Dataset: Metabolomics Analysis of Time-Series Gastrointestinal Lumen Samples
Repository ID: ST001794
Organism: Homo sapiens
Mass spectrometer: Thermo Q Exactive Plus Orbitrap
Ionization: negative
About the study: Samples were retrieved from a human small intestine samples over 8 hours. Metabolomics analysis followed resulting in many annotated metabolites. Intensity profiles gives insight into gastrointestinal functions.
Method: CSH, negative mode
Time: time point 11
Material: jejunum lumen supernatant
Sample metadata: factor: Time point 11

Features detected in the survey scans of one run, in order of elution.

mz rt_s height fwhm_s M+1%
515.4085 254 2.0e5 3 53
421.3310 254 7.2e5 3 32
435.3462 254 5.5e5 3 39
623.4508 255 2.8e5 3 51
135.0342 255 2.7e5 23 -
300.9111 255 1.2e5 2 -
140.9997 255 7.9e5 10 -
212.1259 255 4.6e5 2 -
822.5380 255 1.5e5 2 -
212.0467 256 1.4e5 10 -
796.4311 256 1.0e5 3 -
213.0890 256 1.8e5 3 -
240.9444 256 9.4e4 11 -
401.3408 257 6.6e5 4 24
437.3176 257 2.5e5 3 23
414.8857 257 1.3e5 6 -
139.0054 258 5.3e5 11 -
393.2831 258 1.8e5 9 -
447.3467 258 9.8e4 2 -
370.2422 258 2.0e5 4 -
409.3097 258 1.3e5 2 -
465.3239 258 1.2e5 4 -
334.1053 258 1.1e5 4 -
440.9470 258 1.0e5 8 -
491.3521 259 9.8e5 3 40
721.5005 259 6.7e5 4 44
199.1691 259 4.7e5 4 -
545.3844 259 2.4e5 3 -
298.1288 259 1.5e5 5 -
744.5435 259 1.4e5 3 -
449.3108 259 7.1e5 4 27
559.3999 259 3.2e5 3 41
445.3523 259 2.4e5 5 40
344.1342 259 1.9e5 3 -
501.3779 259 1.8e5 2 -
419.3182 259 1.7e5 4 -
403.3050 259 1.6e5 5 -
196.0236 259 9.3e4 6 -
481.3287 259 9.4e5 5 30
439.2818 259 4.9e5 5 35
747.5167 259 3.4e5 6 -
507.3716 259 2.1e5 4 -
773.5311 260 2.5e5 3 45
118.0282 260 1.9e5 7 -
508.3473 260 1.8e5 6 -
171.1375 260 1.6e5 9 -
336.9627 260 1.3e5 9 -
332.2691 260 1.2e5 5 -
381.3722 260 4.1e5 5 -
212.1003 260 2.2e5 15 -
292.9448 260 1.5e5 5 -
140.9997 261 7.8e5 6 -
366.9920 261 9.3e4 3 -
768.5532 261 3.1e5 4 45
1038.6547 261 1.7e5 4 63
209.9333 261 1.1e5 5 -
748.5192 262 1.7e5 2 -
394.2613 263 1.3e5 4 -
116.9708 263 1.9e5 20 -
393.2940 263 1.5e5 4 -
213.1320 264 1.5e5 4 -
358.9448 264 1.3e5 3 -
481.3457 265 4.2e5 3 34
435.3130 265 2.8e5 3 19
769.5450 265 2.5e5 3 48
407.3126 265 1.1e5 2 -
445.3671 265 7.2e5 3 38
421.3288 265 3.1e5 3 38
397.2839 265 1.4e5 2 -
453.3124 266 5.2e5 3 25
477.3570 266 3.8e5 3 30
463.3421 266 3.8e5 3 28
382.3758 266 1.0e5 11 -
140.9997 266 7.1e5 4 -
365.3410 267 1.0e6 4 29
212.0483 267 1.7e5 7 -
212.1011 268 1.5e5 7 -
835.5324 269 2.5e5 3 43
213.0887 269 1.6e5 3 -
264.0157 269 9.4e4 7 -
748.5533 269 1.7e5 3 58
215.0812 269 1.0e5 3 -
135.0341 270 2.2e5 9 -
876.6029 270 2.1e5 4 -
197.0473 270 1.4e5 3 -
213.1326 270 1.4e5 10 -
213.0205 270 1.5e5 26 -
364.8880 270 9.3e4 15 -
772.5562 271 4.6e5 4 54
712.5348 272 5.1e5 3 45
284.2667 272 1.7e5 2 -
877.6053 272 1.0e5 5 -
758.5405 272 1.0e5 2 -
418.9114 272 1.2e5 6 -
885.5478 272 2.0e5 3 67
447.2170 272 1.7e5 2 -
648.3685 272 1.2e5 1 -
213.0890 273 1.4e5 2 -
212.0205 274 9.3e5 4 -
135.0342 274 2.1e5 4 -
612.4744 274 9.9e4 3 -
718.5371 276 1.2e5 2 -
142.0395 276 9.6e4 3 -
732.5616 276 2.0e5 3 -
175.9516 276 1.2e5 2 -
486.8978 276 1.2e5 2 -
744.5534 276 9.5e4 2 -
768.5386 276 2.3e5 3 57
813.5267 276 1.1e5 2 -
214.0647 277 1.4e5 3 -
792.5825 277 1.3e5 3 -
733.5649 277 9.7e4 2 -
426.9318 278 1.3e5 2 -
212.0203 279 9.6e5 8 -
211.2255 279 2.6e5 8 -
218.9623 279 9.3e4 2 -
212.0516 279 2.6e5 18 -
292.8903 279 2.6e5 47 -
212.0994 279 2.4e5 4 -
114.9347 279 1.2e5 5 -
137.0259 280 1.7e5 7 -
775.5952 280 1.3e5 2 -
744.5530 280 3.5e5 4 37
445.3675 280 2.4e5 3 40
396.9292 280 1.6e5 12 -
213.1333 280 1.5e5 8 -
135.0343 281 2.5e5 8 -
196.0236 281 1.2e5 3 -
298.1290 281 1.3e5 4 -
119.0234 281 9.6e4 4 -
212.9268 282 3.6e5 4 -
445.2199 282 3.3e5 15 -
215.0805 282 9.4e4 4 -
212.1024 282 1.2e5 4 -
201.0241 282 1.0e5 18 -
760.5557 283 4.3e5 4 41
777.5458 283 3.7e5 3 37
856.5741 283 2.2e5 3 66
297.1517 283 1.0e5 6 -
335.0761 283 1.2e5 3 -
143.0196 283 1.2e5 6 -
297.9964 283 1.5e5 22 -
242.9842 284 1.1e5 4 -
846.6295 284 1.7e5 2 -
276.9417 284 1.1e5 4 -
264.0155 284 9.3e4 3 -
156.9794 285 9.7e4 10 -
300.9107 285 9.5e4 2 -
287.9103 285 9.2e4 9 -
141.0516 286 1.1e5 1 -
126.9996 286 9.1e5 10 -
850.5695 286 2.7e5 2 40
379.3569 286 1.8e5 3 -
508.3475 286 1.6e5 4 -
571.4712 286 1.6e5 4 -
435.3435 286 1.2e5 2 -
449.3279 286 1.0e5 2 -
366.9923 286 9.7e4 6 -
233.9230 287 1.7e5 26 -
284.9894 287 9.8e4 4 -
212.0136 287 7.5e5 2 -
381.0078 288 1.0e5 4 -
484.3283 288 1.1e5 3 -
770.5690 289 3.5e5 3 -
218.0052 289 1.4e5 3 -
213.1359 290 1.6e5 10 -
358.9940 290 1.3e5 2 -
387.0247 290 1.0e5 7 -
135.0342 290 2.5e5 12 -
116.9269 290 1.2e5 3 -
807.7217 291 2.3e5 2 -
445.3522 291 2.3e5 9 -
485.3598 291 1.3e5 2 -
121.0278 291 1.3e5 2 -
341.2683 291 1.1e5 2 -
139.0054 292 7.0e5 9 -
533.4209 292 3.5e5 2 -
344.1342 292 3.4e5 7 -
672.4136 292 3.2e5 3 57
291.0064 292 2.0e5 9 -
612.3920 292 1.7e5 3 -
223.0190 292 3.8e5 9 -
126.0908 292 1.4e5 5 -
545.3806 292 1.1e5 2 -
714.5496 292 3.8e5 3 57
298.1289 292 3.7e5 7 15
419.3183 292 3.7e5 7 18
393.2825 292 3.2e5 7 -
447.2168 292 2.5e5 4 -
210.0584 292 2.3e5 78 -
202.9860 292 2.2e5 7 -
197.0472 292 2.1e5 6 -
577.4129 292 2.0e5 6 37
284.2666 292 2.0e5 8 -
434.3366 292 1.9e5 6 -
396.9292 292 1.9e5 7 -
466.3520 292 1.8e5 3 -
383.1733 292 1.4e5 4 -
371.2354 292 1.4e5 3 -
213.1323 292 1.4e5 7 -
